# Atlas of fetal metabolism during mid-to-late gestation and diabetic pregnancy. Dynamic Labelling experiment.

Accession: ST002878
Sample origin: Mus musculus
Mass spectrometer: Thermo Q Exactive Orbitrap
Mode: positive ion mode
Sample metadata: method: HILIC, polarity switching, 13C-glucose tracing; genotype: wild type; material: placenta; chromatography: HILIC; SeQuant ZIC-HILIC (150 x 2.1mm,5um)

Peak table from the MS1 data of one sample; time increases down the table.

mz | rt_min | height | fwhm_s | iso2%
128.959 | 0.24 | 1.1e4 | 17 | -
508.845 | 0.24 | 1.1e4 | 44 | -
112.125 | 0.24 | 8.0e3 | 20 | -
396.847 | 0.24 | 2.8e3 | 41 | -
297.158 | 0.24 | 2.3e3 | 41 | -
530.827 | 0.30 | 1.5e4 | 44 | -
466.840 | 0.30 | 5.2e3 | 34 | -
354.893 | 0.30 | 2.4e3 | 30 | -
351.451 | 0.30 | 2.1e3 | 20 | -
402.881 | 0.35 | 1.5e4 | 51 | -
541.817 | 0.35 | 6.6e3 | 34 | -
358.891 | 0.35 | 2.8e3 | 27 | -
592.826 | 0.41 | 9.5e3 | 44 | -
676.808 | 0.41 | 7.1e3 | 44 | -
552.388 | 0.41 | 3.0e3 | 34 | -
393.862 | 0.41 | 2.9e3 | 24 | -
447.345 | 0.41 | 1.8e3 | 20 | -
149.132 | 0.52 | 1.8e3 | 30 | -
95.086 | 0.58 | 8.3e4 | 24 | -
488.415 | 0.58 | 3.7e3 | 34 | -
327.077 | 0.58 | 2.6e3 | 58 | -
392.285 | 0.58 | 2.4e3 | 24 | -
510.397 | 0.58 | 2.2e3 | 20 | -
462.818 | 0.58 | 2.2e3 | 27 | -
149.117 | 0.58 | 2.1e3 | 54 | -
252.996 | 0.58 | 2.0e3 | 23 | -
210.112 | 0.63 | 2.3e3 | 55 | -
253.179 | 0.63 | 2.3e3 | 51 | -
145.985 | 0.63 | 2.2e3 | 37 | -
157.122 | 0.63 | 2.0e3 | 58 | -
76.040 | 0.63 | 1.7e3 | 20 | -
112.129 | 0.69 | 3.0e3 | 55 | -
285.179 | 0.69 | 2.2e3 | 31 | -
168.101 | 0.69 | 1.7e3 | 20 | -
546.792 | 0.75 | 2.6e3 | 51 | -
275.257 | 0.75 | 2.4e3 | 20 | -
650.784 | 0.75 | 2.1e3 | 34 | -
566.802 | 0.81 | 3.1e3 | 44 | -
212.077 | 0.81 | 2.6e3 | 64 | -
464.833 | 0.81 | 1.9e3 | 34 | -
400.836 | 0.86 | 8.2e3 | 51 | -
930.654 | 0.86 | 2.8e3 | 41 | -
672.765 | 0.86 | 2.6e3 | 44 | -
173.136 | 0.86 | 2.3e3 | 44 | -
98.071 | 0.86 | 2.2e3 | 44 | -
124.097 | 0.86 | 2.2e3 | 68 | -
332.867 | 0.91 | 2.8e4 | 55 | -
668.724 | 0.91 | 2.6e3 | 38 | -
245.149 | 0.91 | 2.4e3 | 68 | -
280.161 | 0.91 | 2.0e3 | 38 | -
169.088 | 0.91 | 2.0e3 | 65 | -
223.168 | 0.91 | 1.9e3 | 28 | -
604.750 | 0.91 | 1.9e3 | 24 | -
380.172 | 0.91 | 1.8e3 | 51 | -
95.086 | 0.97 | 7.9e4 | 17 | -
292.875 | 0.97 | 3.9e4 | 58 | -
482.820 | 0.97 | 3.9e3 | 51 | -
179.106 | 0.97 | 1.9e3 | 24 | -
482.403 | 0.97 | 1.8e3 | 31 | -
284.862 | 1.03 | 1.1e4 | 41 | -
82.945 | 1.03 | 8.4e3 | 48 | -
496.790 | 1.03 | 5.6e3 | 41 | -
212.108 | 1.03 | 4.8e3 | 31 | -
225.184 | 1.03 | 2.2e3 | 64 | -
315.252 | 1.03 | 2.2e3 | 38 | -
114.112 | 1.03 | 1.7e3 | 20 | -
226.904 | 1.09 | 1.9e4 | 55 | -
128.959 | 1.09 | 5.5e3 | 34 | -
562.761 | 1.09 | 4.4e3 | 44 | -
269.990 | 1.09 | 3.0e3 | 41 | -
130.065 | 1.09 | 2.3e3 | 48 | -
112.017 | 1.09 | 1.9e3 | 58 | -
146.081 | 1.09 | 1.7e3 | 21 | -
294.872 | 1.15 | 1.3e4 | 55 | -
456.797 | 1.15 | 8.4e3 | 44 | -
352.831 | 1.15 | 8.0e3 | 41 | -
458.794 | 1.15 | 4.7e3 | 48 | -
178.898 | 1.15 | 4.6e3 | 34 | -
498.786 | 1.15 | 3.5e3 | 31 | -
120.940 | 1.15 | 2.6e3 | 38 | -
103.956 | 1.15 | 2.4e3 | 48 | -
112.095 | 1.15 | 2.4e3 | 65 | -
198.185 | 1.15 | 2.0e3 | 72 | -
258.242 | 1.15 | 2.0e3 | 27 | -
73.065 | 1.15 | 2.0e3 | 37 | -
214.179 | 1.15 | 2.0e3 | 24 | -
95.061 | 1.20 | 2.2e4 | 30 | -
80.948 | 1.20 | 2.1e4 | 48 | -
350.833 | 1.20 | 1.2e4 | 41 | -
390.826 | 1.20 | 8.2e3 | 44 | -
392.822 | 1.20 | 5.8e3 | 44 | -
112.076 | 1.20 | 5.7e3 | 14 | -
186.912 | 1.20 | 5.6e3 | 55 | -
602.753 | 1.20 | 2.5e3 | 41 | -
246.867 | 1.20 | 2.4e3 | 24 | -
375.954 | 1.20 | 2.3e3 | 48 | -
304.825 | 1.20 | 2.3e3 | 21 | -
271.116 | 1.20 | 2.0e3 | 21 | -
308.849 | 1.20 | 1.9e3 | 28 | -
294.031 | 1.26 | 3.3e3 | 24 | -
238.179 | 1.26 | 2.6e3 | 54 | -
612.763 | 1.26 | 2.5e3 | 45 | -
180.895 | 1.26 | 2.5e3 | 28 | -
419.980 | 1.26 | 2.3e3 | 37 | -
212.164 | 1.26 | 2.2e3 | 38 | -
516.753 | 1.26 | 2.1e3 | 17 | -
286.859 | 1.32 | 7.3e3 | 41 | -
292.034 | 1.32 | 7.0e3 | 51 | -
112.122 | 1.32 | 3.9e3 | 72 | -
244.870 | 1.32 | 3.2e3 | 34 | -
564.758 | 1.32 | 3.1e3 | 41 | -
408.792 | 1.32 | 3.1e3 | 31 | -
410.789 | 1.32 | 3.0e3 | 31 | -
588.784 | 1.32 | 2.7e3 | 41 | -
450.781 | 1.32 | 2.6e3 | 21 | -
140.070 | 1.32 | 2.4e3 | 45 | -
148.034 | 1.32 | 2.4e3 | 31 | -
467.985 | 1.32 | 2.3e3 | 24 | -
193.001 | 1.32 | 1.8e3 | 14 | -
252.996 | 1.32 | 1.7e3 | 17 | -
112.207 | 1.32 | 1.7e3 | 44 | -
314.016 | 1.37 | 3.8e3 | 48 | -
354.008 | 1.37 | 2.4e3 | 37 | -
140.959 | 1.43 | 3.6e3 | 41 | -
388.195 | 1.43 | 2.2e3 | 17 | -
266.913 | 1.43 | 2.1e3 | 14 | -
385.272 | 1.55 | 8.9e4 | 13 | -
112.076 | 1.55 | 5.8e3 | 17 | -
788.542 | 1.60 | 7.9e4 | 13 | -
193.094 | 1.60 | 5.1e4 | 13 | -
102.091 | 1.60 | 2.7e4 | 30 | -
384.219 | 1.60 | 7.6e3 | 13 | -
792.549 | 1.70 | 8.7e4 | 18 | -
792.586 | 1.75 | 7.8e4 | 15 | -
754.534 | 1.75 | 6.8e4 | 18 | -
154.122 | 1.80 | 8.9e4 | 21 | -
102.128 | 1.80 | 7.0e4 | 24 | -
151.111 | 1.80 | 6.3e4 | 18 | -
97.065 | 1.85 | 8.7e4 | 18 | -
78.174 | 1.85 | 8.3e4 | 9 | -
313.142 | 1.85 | 6.1e4 | 30 | -
137.096 | 1.85 | 6.1e4 | 24 | -
83.061 | 1.85 | 5.9e4 | 27 | -
277.215 | 1.85 | 5.0e4 | 15 | -
768.585 | 1.85 | 5.0e4 | 18 | -
169.086 | 1.90 | 7.1e4 | 12 | -
805.552 | 1.90 | 6.6e4 | 21 | -
211.169 | 1.90 | 5.2e4 | 18 | -
314.149 | 1.95 | 5.7e4 | 12 | -
139.075 | 1.95 | 3.1e4 | 15 | -
141.091 | 1.99 | 8.9e4 | 12 | -
174.112 | 1.99 | 8.6e4 | 12 | -
135.101 | 1.99 | 7.3e4 | 13 | -
202.180 | 1.99 | 4.4e4 | 33 | -
365.205 | 1.99 | 4.2e4 | 143 | -
130.159 | 1.99 | 4.1e4 | 153 | -
122.096 | 1.99 | 4.1e4 | 12 | -
237.195 | 1.99 | 2.6e4 | 16 | -
193.094 | 2.05 | 8.1e4 | 22 | -
91.055 | 2.05 | 7.5e4 | 13 | -
126.091 | 2.05 | 7.1e4 | 13 | -
156.102 | 2.05 | 6.7e4 | 16 | -
316.211 | 2.05 | 5.8e4 | 22 | -
149.096 | 2.05 | 5.5e4 | 15 | -
98.060 | 2.05 | 5.0e4 | 15 | -
185.117 | 2.05 | 4.5e4 | 15 | -
198.112 | 2.05 | 3.9e4 | 10 | -
250.050 | 2.10 | 9.0e4 | 23 | -
271.074 | 2.10 | 8.5e4 | 13 | -
168.946 | 2.10 | 6.7e4 | 30 | -
213.094 | 2.10 | 2.9e4 | 30 | -
130.065 | 2.10 | 2.8e4 | 30 | -
194.117 | 2.10 | 2.5e4 | 36 | -
166.974 | 2.10 | 2.2e4 | 39 | -
340.881 | 2.15 | 6.4e4 | 22 | -
300.288 | 2.15 | 4.9e4 | 19 | -
233.091 | 2.15 | 4.6e4 | 23 | -
115.095 | 2.15 | 3.3e4 | 17 | -
212.087 | 2.15 | 3.0e4 | 30 | -
184.096 | 2.21 | 4.2e4 | 23 | -
292.875 | 2.21 | 3.2e4 | 44 | -
112.108 | 2.21 | 2.6e4 | 23 | -
183.112 | 2.21 | 1.4e4 | 24 | -
398.839 | 2.21 | 1.3e4 | 44 | -
124.043 | 2.21 | 1.1e4 | 13 | -
438.831 | 2.21 | 8.0e3 | 38 | -
129.957 | 2.21 | 8.0e3 | 90 | -
84.081 | 2.21 | 7.3e3 | 28 | -
198.052 | 2.26 | 7.6e4 | 13 | -
222.052 | 2.26 | 3.2e4 | 14 | -
204.032 | 2.26 | 2.3e4 | 31 | -
300.179 | 2.26 | 1.4e4 | 57 | -
294.872 | 2.26 | 1.1e4 | 31 | -
81.017 | 2.26 | 8.0e3 | 118 | -
93.070 | 2.26 | 5.5e3 | 38 | -
120.056 | 2.32 | 3.2e4 | 10 | -
134.081 | 2.32 | 2.8e4 | 20 | -
208.154 | 2.32 | 2.7e4 | 37 | -
169.059 | 2.32 | 2.0e4 | 44 | -
226.904 | 2.32 | 1.9e4 | 41 | -
